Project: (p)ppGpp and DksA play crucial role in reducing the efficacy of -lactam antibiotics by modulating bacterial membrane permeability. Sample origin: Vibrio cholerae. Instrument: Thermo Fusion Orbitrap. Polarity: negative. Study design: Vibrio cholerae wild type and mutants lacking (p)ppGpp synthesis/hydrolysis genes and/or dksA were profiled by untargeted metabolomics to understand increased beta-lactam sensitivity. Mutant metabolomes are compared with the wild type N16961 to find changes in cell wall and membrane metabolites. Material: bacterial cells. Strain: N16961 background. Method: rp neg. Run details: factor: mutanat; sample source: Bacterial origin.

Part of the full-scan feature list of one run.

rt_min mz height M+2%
3.03 261.892 1.7e4 -
3.03 215.887 1.5e4 -
3.03 225.916 1.1e4 -
3.03 281.950 1.0e4 -
3.03 253.861 1.0e4 -
3.03 251.864 9.4e3 -
3.03 271.921 8.9e3 -
3.03 311.875 7.1e3 -
3.03 375.844 6.6e3 -
3.03 222.830 5.7e3 -
3.03 655.109 5.7e3 -
3.03 313.872 5.6e3 -
3.03 224.827 5.0e3 -
3.03 225.002 4.9e3 -
3.03 454.054 4.4e3 -
3.03 343.906 4.2e3 -
3.03 186.929 4.1e3 -
3.03 253.955 3.8e3 -
3.03 490.818 3.3e3 -
3.03 369.844 3.3e3 -
3.03 308.099 2.7e3 -
3.03 185.118 2.4e3 -
3.06 209.949 1.0e4 -
3.06 162.042 8.4e3 -
3.06 144.943 6.2e3 -
3.06 365.849 3.7e3 -
3.06 509.796 3.3e3 -
3.06 387.876 3.1e3 -
3.06 115.003 2.9e3 -
3.06 469.913 2.5e3 -
3.09 633.127 1.6e4 -
3.09 403.879 5.1e3 -
3.09 186.934 4.9e3 -
3.09 136.894 4.6e3 -
3.09 181.917 4.4e3 -
3.09 149.024 4.4e3 -
3.09 118.932 4.0e3 -
3.09 514.893 3.3e3 -
3.09 159.986 2.8e3 -
3.09 296.948 2.5e3 -
3.12 128.959 2.4e4 -
3.12 375.878 1.7e4 -
3.12 90.993 1.4e4 -
3.12 153.900 5.3e3 -
3.12 297.901 5.3e3 -
3.12 617.225 3.5e3 -
3.12 121.904 3.4e3 -
3.15 146.961 1.3e4 -
3.15 159.894 5.5e3 -
3.15 173.118 4.5e3 -
3.15 329.839 3.9e3 -
3.15 282.880 3.9e3 -
3.15 118.932 2.7e3 -
3.18 492.806 6.5e3 -
3.18 218.049 6.0e3 -
3.18 330.899 5.0e3 -
3.18 324.943 4.0e3 -
3.18 385.868 3.9e3 -
3.18 410.812 3.7e3 -
3.18 437.849 3.3e3 -
3.21 337.044 2.2e4 -
3.21 207.919 2.0e4 -
3.21 311.100 7.4e3 -
3.21 228.905 5.8e3 -
3.21 420.869 4.5e3 -
3.21 342.825 4.1e3 -
3.21 161.876 3.9e3 -
3.21 266.851 3.6e3 -
3.21 168.991 2.9e3 -
3.21 123.020 2.7e3 -
3.24 335.891 2.0e4 -
3.24 136.863 1.0e4 -
3.24 163.847 8.6e3 -
3.24 365.889 6.1e3 -
3.24 213.124 5.1e3 -
3.24 456.879 4.2e3 -
3.24 327.877 2.8e3 -
3.27 289.886 7.3e3 -
3.27 361.872 5.4e3 -
3.27 157.863 4.7e3 -
3.27 169.087 3.9e3 -
3.27 214.893 3.3e3 -
3.27 300.903 3.2e3 -
3.27 407.850 2.4e3 -
3.30 343.894 6.3e3 -
3.30 283.913 5.8e3 -
3.30 178.949 4.9e3 -
3.30 217.850 3.9e3 -
3.30 194.856 3.3e3 -
3.30 401.853 3.2e3 -
3.30 171.832 2.8e3 -
3.33 221.843 3.4e4 -
3.33 275.906 1.1e4 -
3.33 421.884 8.0e3 -
3.33 302.899 6.7e3 -
3.33 125.035 5.7e3 -
3.33 401.926 5.3e3 -
3.33 507.876 4.7e3 -
3.33 350.928 4.2e3 -
3.33 223.902 4.0e3 -
3.33 182.955 3.0e3 -
3.33 161.894 2.8e3 -
3.33 95.025 2.8e3 -
3.36 132.868 3.2e4 -
3.36 226.966 1.4e4 -
3.36 488.829 7.3e3 -
3.36 392.868 6.1e3 -
3.36 367.907 5.8e3 -
3.36 411.881 5.8e3 -
3.36 263.956 5.7e3 -
3.36 324.846 3.2e3 -
3.36 74.025 2.6e3 -
3.38 256.893 1.2e4 -
3.38 213.038 8.6e3 -
3.38 324.881 6.0e3 -
3.38 85.029 3.9e3 -
3.38 463.896 3.4e3 -
3.38 156.895 3.3e3 -
3.38 505.819 2.9e3 -
3.38 105.936 2.8e3 -
3.41 359.871 4.0e3 -
3.41 179.842 3.4e3 -
3.41 156.030 3.2e3 -
3.41 537.901 3.0e3 -
3.44 257.078 2.7e4 -
3.44 102.949 1.0e4 -
3.44 193.035 5.4e3 -
3.44 320.886 5.4e3 -
3.44 220.845 4.0e3 -
3.44 155.071 3.9e3 -
3.44 165.844 3.9e3 -
3.44 135.031 3.6e3 -
3.44 151.040 3.4e3 -
3.44 162.933 3.2e3 -
3.47 195.811 2.8e4 -
3.47 199.805 1.8e4 -
3.47 148.919 1.0e4 -
3.47 91.235 6.8e3 -
3.47 90.773 6.4e3 -
3.47 387.115 4.9e3 -
3.47 263.856 4.1e3 -
3.47 261.813 3.8e3 -
3.50 191.946 3.1e4 -
3.50 91.014 1.7e4 -
3.50 325.901 8.0e3 -
3.50 462.879 5.3e3 -
3.50 213.004 4.6e3 -
3.50 520.911 3.3e3 -
3.50 313.938 3.1e3 -
3.53 208.937 5.1e3 -
3.53 203.844 4.7e3 -
3.53 159.894 3.9e3 -
3.53 179.056 3.9e3 -
3.53 223.902 3.7e3 -
3.53 215.129 3.2e3 -
3.53 209.927 2.9e3 -
3.56 367.062 2.7e4 -
3.56 340.043 1.2e4 -
3.56 418.060 1.0e4 -
3.56 486.047 5.5e3 -
3.56 433.837 4.6e3 -
3.56 181.947 3.5e3 -
3.56 296.948 3.1e3 -
3.59 749.133 3.0e4 -
3.59 371.901 2.5e4 -
3.59 129.056 2.4e4 -
3.59 306.919 9.4e3 -
3.59 652.082 8.6e3 -
3.59 188.056 8.4e3 -
3.59 170.046 7.7e3 -
3.59 388.891 7.6e3 -
3.59 664.269 5.8e3 -
3.59 243.956 5.4e3 -
3.59 256.822 5.4e3 -
3.59 197.852 4.4e3 -
3.59 469.913 4.3e3 -
3.59 393.850 4.1e3 -
3.59 111.009 3.5e3 -
3.59 385.874 3.3e3 -
3.59 159.986 3.1e3 -
3.59 368.890 3.0e3 -
3.59 257.919 2.9e3 -
3.59 345.894 2.8e3 -
3.59 364.056 2.6e3 -
3.62 115.921 3.5e4 -
3.62 267.848 3.1e4 -
3.62 290.063 2.8e4 -
3.62 263.044 1.5e4 -
3.62 394.891 1.1e4 -
3.62 238.932 9.5e3 -
3.62 269.845 7.4e3 -
3.62 175.959 6.8e3 -
3.62 182.897 6.4e3 -
3.62 213.873 5.2e3 -
3.62 141.019 3.4e3 -
3.65 90.993 1.5e4 -
3.65 121.944 1.3e4 -
3.65 378.919 1.1e4 -
3.65 384.936 1.1e4 -
3.65 136.863 8.9e3 -
3.65 223.963 5.8e3 -
3.65 158.847 4.6e3 -
3.65 255.922 4.4e3 -
3.65 343.906 3.9e3 -
3.65 117.936 3.9e3 -
3.65 183.913 3.8e3 -
3.65 232.945 3.1e3 -
3.68 130.051 1.2e4 -
3.68 175.969 1.1e4 -
3.68 327.921 6.0e3 -
3.68 700.078 5.2e3 -
3.68 511.853 4.7e3 -
3.68 153.868 4.3e3 -
3.68 365.849 3.5e3 -
3.68 174.887 3.5e3 -
3.71 259.934 1.2e4 -
3.71 400.080 9.4e3 -
3.71 439.889 9.1e3 -
3.71 114.990 6.5e3 -
3.71 240.929 4.6e3 -
3.71 195.855 4.3e3 -
3.71 384.862 4.2e3 -
3.71 140.035 3.4e3 -
3.71 128.878 2.9e3 -
3.71 121.904 2.3e3 -
3.74 163.040 1.3e4 -
3.74 376.067 1.1e4 -
3.74 169.834 5.6e3 -
3.74 146.934 5.1e3 -
3.74 174.829 3.8e3 -
3.74 160.844 3.5e3 -
3.74 332.922 3.4e3 -
3.74 292.870 3.0e3 -
3.74 261.893 2.5e3 -
3.77 115.040 3.3e4 -
3.77 127.040 2.0e4 -
3.77 551.082 1.5e4 -
3.77 443.866 9.0e3 -
3.77 141.868 7.6e3 -
3.77 323.910 5.5e3 -
3.77 452.923 5.4e3 -
3.77 94.925 4.4e3 -
3.77 136.893 4.0e3 -
3.77 201.113 3.8e3 -
3.80 316.948 2.2e4 -
3.80 134.865 2.0e4 -
3.80 326.904 1.4e4 -
3.80 170.833 1.0e4 -
3.80 168.836 7.7e3 -
3.80 217.119 7.6e3 -
3.80 466.052 7.4e3 -
3.80 178.087 7.1e3 -
3.80 264.935 4.5e3 -
3.80 211.918 4.1e3 -
3.80 514.894 4.0e3 -
3.80 479.869 3.4e3 -
3.80 304.914 3.1e3 -
3.83 242.944 3.4e4 -
3.83 221.843 3.2e4 -
3.83 535.618 1.7e4 -
3.83 148.970 1.2e4 -
3.83 689.088 8.3e3 -
3.83 238.109 7.9e3 -
3.83 99.045 7.5e3 -
3.83 231.944 7.0e3 -
3.83 172.830 6.4e3 -
3.83 179.035 5.3e3 -
3.83 143.865 5.0e3 -
3.83 217.850 3.8e3 -
3.83 127.002 3.3e3 -
3.89 90.994 1.9e4 -
3.89 357.105 8.6e3 -
3.89 467.082 7.2e3 -
3.89 91.235 5.5e3 -
3.92 413.004 2.5e4 -
3.92 331.067 1.8e4 -
3.92 306.051 1.4e4 -
3.92 385.108 3.8e3 -
3.95 593.156 7.6e3 -
3.95 68.996 7.4e3 -
3.97 655.146 2.9e4 -
3.97 412.042 2.8e4 -
3.97 376.067 2.6e4 -
3.97 342.040 1.5e4 -
3.97 398.054 1.4e4 -
3.97 448.989 1.3e4 -
3.97 476.989 1.1e4 -
3.97 133.015 6.2e3 -
4.00 664.269 3.3e4 -
4.03 225.897 3.5e4 -
4.03 465.040 2.1e4 -
4.03 900.158 1.8e4 -
4.03 101.941 6.7e3 -
4.03 931.087 6.3e3 -
4.03 292.909 5.6e3 -
4.03 449.575 5.2e3 -
4.03 91.235 4.7e3 -
4.03 102.933 4.6e3 -
4.03 257.955 3.4e3 -
4.06 146.923 2.0e4 -
4.06 332.147 1.3e4 -
4.06 353.896 1.2e4 -
4.06 98.025 8.5e3 -
4.06 256.893 7.8e3 -
4.06 275.919 7.3e3 -
4.06 277.877 6.4e3 -
4.06 216.880 5.5e3 -
4.06 123.946 5.5e3 -
4.06 488.829 5.1e3 -
4.06 478.114 4.5e3 -
4.06 191.931 3.8e3 -
4.06 232.859 3.7e3 -
4.06 173.118 2.9e3 -
4.09 221.843 3.3e4 -
4.09 267.848 2.6e4 -
4.09 303.914 2.5e4 -
4.09 197.808 2.0e4 -
4.09 243.899 1.8e4 -
4.09 236.930 1.8e4 -
4.09 209.834 1.3e4 -
4.09 227.894 1.2e4 -
4.09 163.897 7.3e3 -
4.09 208.935 6.2e3 -
4.09 327.859 6.2e3 -
4.09 163.847 5.8e3 -
4.09 189.871 5.1e3 -
4.09 262.912 4.9e3 -
4.09 143.865 4.2e3 -
4.09 220.147 3.9e3 -
4.09 76.012 3.9e3 -
4.09 146.932 3.3e3 -
4.09 442.894 2.8e3 -
4.09 113.926 2.6e3 -
4.09 232.945 2.6e3 -
4.12 205.840 2.9e4 -
4.12 164.836 2.2e4 -
4.12 275.880 1.8e4 -
4.12 195.811 1.7e4 -
4.12 197.902 1.6e4 -
4.12 199.805 1.0e4 -
4.12 307.856 9.8e3 -
4.12 231.871 8.8e3 -
4.12 187.874 7.5e3 -
4.12 237.930 7.0e3 -
4.12 127.870 6.5e3 -
4.12 164.947 5.7e3 -
4.12 424.818 5.6e3 -
4.12 375.844 5.0e3 -
4.12 228.964 4.8e3 -
4.12 307.896 4.5e3 -
4.12 679.099 4.3e3 -
4.12 324.881 4.2e3 -
4.12 261.851 4.2e3 -
4.12 263.856 3.9e3 -
4.12 607.078 3.4e3 -
4.12 511.853 3.3e3 -
4.12 182.900 2.8e3 -
4.15 231.045 2.5e4 -
4.15 662.217 2.0e4 -
4.15 502.632 1.3e4 -
4.15 420.841 7.0e3 -
4.15 161.850 6.1e3 -
4.15 122.894 5.8e3 -
4.15 91.235 5.5e3 -
4.15 115.015 5.2e3 -
4.15 177.040 4.3e3 -
4.15 456.879 4.1e3 -
4.15 246.864 3.8e3 -
4.15 112.004 3.6e3 -
4.18 207.837 3.1e4 -
4.18 257.914 2.5e4 -
4.18 136.863 8.9e3 -
4.18 245.895 7.5e3 -
4.18 147.030 6.3e3 -
4.18 167.837 5.6e3 -
4.18 520.910 4.2e3 -
4.18 233.947 4.2e3 -
4.18 309.856 3.9e3 -
4.18 281.854 3.9e3 -
4.18 220.845 3.6e3 -
4.18 264.935 3.5e3 -
4.21 371.901 2.1e4 -
4.21 560.145 1.7e4 -
4.21 134.866 1.4e4 -
4.21 125.873 1.2e4 -
4.21 307.891 1.2e4 -
4.21 164.957 1.0e4 -
4.21 241.899 7.3e3 -
4.21 184.916 6.6e3 -
4.21 185.866 6.1e3 -
4.21 225.927 5.5e3 -
4.21 199.899 5.5e3 -
4.21 193.952 4.5e3 -
4.21 370.887 4.4e3 -
4.21 85.029 4.3e3 -
4.21 462.879 4.2e3 -
4.21 126.881 4.2e3 -
4.21 316.875 3.9e3 -
4.21 469.913 3.7e3 -
4.21 324.943 3.3e3 -
